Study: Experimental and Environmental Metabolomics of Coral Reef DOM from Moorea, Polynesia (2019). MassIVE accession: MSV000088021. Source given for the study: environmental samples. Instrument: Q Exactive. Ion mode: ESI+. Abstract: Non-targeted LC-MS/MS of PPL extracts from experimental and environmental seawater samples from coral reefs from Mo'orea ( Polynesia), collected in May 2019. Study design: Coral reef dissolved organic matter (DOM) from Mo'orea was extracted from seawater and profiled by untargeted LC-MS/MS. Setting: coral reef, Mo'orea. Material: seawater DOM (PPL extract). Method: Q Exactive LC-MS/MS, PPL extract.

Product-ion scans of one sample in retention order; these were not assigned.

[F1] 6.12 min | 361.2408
81.0701;13,
93.0700;12,
95.0856;11,
99.0806;15,
121.1013;18,
139.1120;14,
151.1118;9,
163.1120;10,
343.1554;11,
361.2415;100

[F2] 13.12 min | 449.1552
363.0715;7,
369.2975;6,
381.0821;14,
383.0975;44,
385.1131;24,
403.1238;100,
408.1288;13,
421.1345;52,
426.1397;52,
444.1501;7

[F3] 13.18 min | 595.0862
310.3095;19,
311.3143;13,
327.3361;5,
475.0535;13,
493.0654;28,
513.0350;10,
531.0432;76,
531.1216;6,
549.0550;100,
554.0591;4
